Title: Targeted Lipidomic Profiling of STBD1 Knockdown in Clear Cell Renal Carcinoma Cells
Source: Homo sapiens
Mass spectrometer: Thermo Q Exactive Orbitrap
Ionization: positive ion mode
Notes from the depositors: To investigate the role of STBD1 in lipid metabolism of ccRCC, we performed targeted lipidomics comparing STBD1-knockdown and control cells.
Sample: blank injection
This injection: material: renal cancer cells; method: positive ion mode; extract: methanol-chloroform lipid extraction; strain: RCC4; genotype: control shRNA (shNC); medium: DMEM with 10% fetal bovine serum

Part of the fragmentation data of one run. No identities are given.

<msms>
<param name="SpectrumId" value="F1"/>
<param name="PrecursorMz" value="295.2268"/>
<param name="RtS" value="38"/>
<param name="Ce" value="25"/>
<ms2>
<p mz="295.226" intensity="670"/>
<p mz="285.973" intensity="435"/>
<p mz="277.216" intensity="387"/>
<p mz="266.893" intensity="999"/>
<p mz="248.881" intensity="421"/>
<p mz="164.920" intensity="435"/>
<p mz="121.102" intensity="396"/>
</ms2>
</msms>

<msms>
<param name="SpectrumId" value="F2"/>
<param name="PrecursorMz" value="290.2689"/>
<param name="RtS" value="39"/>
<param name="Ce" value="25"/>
<ms2>
<p mz="290.268" intensity="999"/>
<p mz="242.247" intensity="179"/>
<p mz="239.262" intensity="65"/>
<p mz="122.081" intensity="99"/>
<p mz="90.977" intensity="108"/>
</ms2>
</msms>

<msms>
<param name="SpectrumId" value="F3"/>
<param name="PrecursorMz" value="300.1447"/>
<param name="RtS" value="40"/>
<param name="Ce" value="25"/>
<ms2>
<p mz="300.145" intensity="999"/>
<p mz="183.201" intensity="57"/>
<p mz="151.005" intensity="54"/>
<p mz="126.065" intensity="56"/>
</ms2>
</msms>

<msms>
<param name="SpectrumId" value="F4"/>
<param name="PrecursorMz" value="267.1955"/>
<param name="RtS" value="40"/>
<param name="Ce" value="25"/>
<ms2>
<p mz="267.193" intensity="999"/>
<p mz="113.096" intensity="567"/>
<p mz="99.081" intensity="804"/>
<p mz="97.102" intensity="714"/>
<p mz="95.086" intensity="954"/>
<p mz="86.048" intensity="519"/>
<p mz="84.944" intensity="538"/>
<p mz="83.899" intensity="663"/>
<p mz="82.079" intensity="567"/>
</ms2>
</msms>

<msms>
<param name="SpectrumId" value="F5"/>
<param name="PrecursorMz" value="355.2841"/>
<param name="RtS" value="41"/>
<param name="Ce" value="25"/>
<ms2>
<p mz="355.283" intensity="999"/>
<p mz="344.860" intensity="243"/>
<p mz="332.916" intensity="249"/>
<p mz="85.053" intensity="200"/>
</ms2>
</msms>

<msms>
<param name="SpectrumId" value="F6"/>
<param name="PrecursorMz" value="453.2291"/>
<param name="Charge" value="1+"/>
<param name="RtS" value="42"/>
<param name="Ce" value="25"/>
<ms2>
<p mz="316.870" intensity="22"/>
<p mz="258.073" intensity="21"/>
<p mz="102.128" intensity="999"/>
</ms2>
</msms>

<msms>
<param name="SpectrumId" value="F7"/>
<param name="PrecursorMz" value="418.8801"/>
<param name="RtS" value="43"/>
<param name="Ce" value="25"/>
<ms2>
<p mz="259.619" intensity="499"/>
<p mz="213.882" intensity="532"/>
<p mz="128.682" intensity="530"/>
<p mz="97.483" intensity="999"/>
<p mz="80.949" intensity="573"/>
</ms2>
</msms>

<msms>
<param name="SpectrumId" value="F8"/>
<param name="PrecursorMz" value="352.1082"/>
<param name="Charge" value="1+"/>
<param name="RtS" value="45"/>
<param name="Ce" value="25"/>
<ms2>
<p mz="292.200" intensity="554"/>
<p mz="249.194" intensity="189"/>
<p mz="130.123" intensity="82"/>
<p mz="102.128" intensity="999"/>
</ms2>
</msms>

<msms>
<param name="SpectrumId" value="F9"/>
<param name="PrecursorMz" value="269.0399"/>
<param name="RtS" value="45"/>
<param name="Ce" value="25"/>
<ms2>
<p mz="137.046" intensity="999"/>
</ms2>
</msms>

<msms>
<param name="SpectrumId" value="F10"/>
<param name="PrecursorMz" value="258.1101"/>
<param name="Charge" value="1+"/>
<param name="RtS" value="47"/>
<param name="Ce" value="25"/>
<ms2>
<p mz="258.110" intensity="282"/>
<p mz="184.074" intensity="56"/>
<p mz="125.000" intensity="43"/>
<p mz="104.108" intensity="999"/>
<p mz="86.097" intensity="30"/>
</ms2>
</msms>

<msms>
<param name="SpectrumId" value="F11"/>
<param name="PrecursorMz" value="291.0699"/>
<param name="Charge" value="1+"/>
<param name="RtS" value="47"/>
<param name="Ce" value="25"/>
<ms2>
<p mz="291.070" intensity="132"/>
<p mz="159.028" intensity="999"/>
</ms2>
</msms>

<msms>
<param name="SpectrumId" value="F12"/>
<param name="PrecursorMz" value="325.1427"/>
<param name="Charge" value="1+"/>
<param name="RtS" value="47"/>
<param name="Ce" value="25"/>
<ms2>
<p mz="267.073" intensity="552"/>
<p mz="265.172" intensity="557"/>
<p mz="210.079" intensity="815"/>
<p mz="210.051" intensity="309"/>
<p mz="196.026" intensity="180"/>
<p mz="174.014" intensity="185"/>
<p mz="160.035" intensity="479"/>
<p mz="159.116" intensity="152"/>
<p mz="117.002" intensity="153"/>
<p mz="116.071" intensity="232"/>
<p mz="82.946" intensity="300"/>
<p mz="80.949" intensity="999"/>
</ms2>
</msms>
